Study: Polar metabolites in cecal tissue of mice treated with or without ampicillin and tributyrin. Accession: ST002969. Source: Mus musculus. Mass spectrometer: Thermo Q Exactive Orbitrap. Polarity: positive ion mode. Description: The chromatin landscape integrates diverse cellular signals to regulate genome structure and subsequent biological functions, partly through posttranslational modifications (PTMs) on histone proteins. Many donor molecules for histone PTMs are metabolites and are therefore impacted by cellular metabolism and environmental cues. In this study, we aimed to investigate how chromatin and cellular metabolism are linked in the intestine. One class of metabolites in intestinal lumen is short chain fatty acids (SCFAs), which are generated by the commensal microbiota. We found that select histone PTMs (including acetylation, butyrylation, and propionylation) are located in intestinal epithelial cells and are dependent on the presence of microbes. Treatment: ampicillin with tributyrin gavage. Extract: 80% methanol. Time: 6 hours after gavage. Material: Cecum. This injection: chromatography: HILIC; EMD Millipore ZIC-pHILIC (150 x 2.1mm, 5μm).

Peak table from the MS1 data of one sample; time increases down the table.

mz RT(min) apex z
816.569 4.44 9.6e4 -
383.146 4.46 1.5e5 1
234.134 4.46 9.5e4 -
854.572 4.47 4.9e5 1
839.560 4.47 4.2e5 -
605.550 4.47 3.9e5 -
577.373 4.47 9.7e4 1
809.518 4.47 9.1e4 -
204.105 4.50 2.2e5 1
549.487 4.50 1.9e5 1
722.588 4.50 1.7e5 -
585.270 4.50 1.3e5 -
579.525 4.50 1.1e5 -
811.530 4.50 8.5e4 -
397.179 4.53 1.8e5 1
208.154 4.53 7.3e4 -
234.149 4.56 1.0e5 -
74.071 4.56 7.7e4 -
258.116 4.56 6.8e4 -
452.373 4.56 3.0e5 1
580.433 4.56 2.8e5 -
475.325 4.56 2.4e5 -
815.561 4.56 2.3e5 -
491.299 4.56 1.6e5 -
592.470 4.56 7.2e4 1
719.570 4.59 3.5e5 1
721.584 4.59 3.5e5 -
663.453 4.59 7.2e4 -
383.127 4.62 7.5e4 -
763.531 4.62 1.8e5 -
786.527 4.62 1.5e5 -
428.374 4.65 3.9e5 1
122.027 4.65 2.5e5 -
260.132 4.65 2.0e5 -
96.044 4.65 9.8e4 -
606.553 4.65 1.8e5 -
450.358 4.65 1.5e5 -
483.170 4.65 1.4e5 -
578.417 4.65 1.0e5 -
502.157 4.65 7.3e4 -
